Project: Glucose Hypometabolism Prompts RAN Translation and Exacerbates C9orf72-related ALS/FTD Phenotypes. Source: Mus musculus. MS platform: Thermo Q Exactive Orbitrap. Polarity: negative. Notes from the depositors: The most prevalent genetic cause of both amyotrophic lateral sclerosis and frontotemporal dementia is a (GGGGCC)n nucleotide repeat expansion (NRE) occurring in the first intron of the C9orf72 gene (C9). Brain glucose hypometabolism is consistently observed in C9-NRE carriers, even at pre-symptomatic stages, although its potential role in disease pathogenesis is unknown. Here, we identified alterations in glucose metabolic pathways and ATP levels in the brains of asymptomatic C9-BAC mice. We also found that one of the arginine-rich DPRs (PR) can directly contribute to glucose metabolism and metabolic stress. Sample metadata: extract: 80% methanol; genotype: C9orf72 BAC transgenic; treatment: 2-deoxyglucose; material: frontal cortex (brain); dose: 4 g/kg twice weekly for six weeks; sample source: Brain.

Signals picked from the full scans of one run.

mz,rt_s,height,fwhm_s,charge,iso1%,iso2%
89.024,891,3.8e6,16,-,-,-
138.971,899,9.7e6,12,1,2,4
230.997,905,6.0e6,10,1,9,4
88.004,906,6.0e5,53,-,-,-
145.098,908,1.6e6,17,1,6,-
155.002,909,1.6e6,57,-,-,-
88.004,910,6.1e5,6,1,3,-
173.009,914,1.7e7,13,1,7,1
129.019,914,5.3e6,13,1,5,1
111.009,916,3.0e6,10,1,5,-
217.003,916,5.4e5,242,-,-,-
191.010,916,4.6e5,10,-,-,-
191.020,920,6.7e7,43,1,7,1
155.002,920,1.7e6,47,-,-,-
372.970,920,1.4e6,46,1,14,5
294.993,922,1.2e6,46,-,-,-
179.014,922,4.5e5,85,-,-,-
101.024,923,6.2e5,64,-,-,-
119.035,924,5.8e6,261,-,-,-
89.024,924,4.4e6,14,-,-,-
87.009,924,5.2e5,190,1,5,-
205.035,928,9.8e5,13,1,7,-
130.087,930,6.8e5,134,-,-,-
88.004,930,6.3e5,44,-,-,-
87.009,932,4.7e5,125,-,-,-
230.529,934,1.4e6,14,2,17,-
462.066,934,1.1e6,14,1,15,4
121.029,935,6.7e5,14,-,-,-
173.104,937,2.9e6,20,1,7,-
89.024,939,4.1e6,18,-,-,-
101.024,943,5.9e5,36,-,-,-
121.029,949,6.8e5,59,-,-,-
89.024,953,3.4e6,6,-,-,-
89.024,956,3.9e6,20,-,-,-
89.024,958,3.5e6,5,-,-,-
88.004,961,5.6e5,8,-,-,-
89.024,962,3.5e6,5,-,-,-
155.002,962,1.5e6,5,-,-,-
89.024,966,3.7e6,5,-,-,-
101.024,969,5.5e5,87,-,-,-
129.019,978,2.3e6,16,1,6,1
173.009,978,1.4e6,15,1,6,1
89.024,979,3.7e6,9,-,-,-
89.024,993,3.5e6,11,-,-,-
155.002,993,1.6e6,89,-,-,-
89.024,998,3.3e6,7,-,-,-
89.024,1007,3.7e6,13,-,-,-
88.004,1007,5.8e5,66,-,-,-
99.006,1011,5.5e5,115,-,-,-
89.024,1025,3.3e6,8,-,-,-
89.024,1029,3.5e6,5,-,-,-
89.024,1033,3.5e6,5,-,-,-
121.029,1037,6.5e5,31,-,-,-
141.017,1039,4.2e6,115,-,-,-
89.024,1039,3.7e6,4,-,-,-
172.958,1039,1.4e6,88,-,-,-
89.024,1046,3.7e6,11,-,-,-
320.062,1051,9.0e5,8,1,13,3
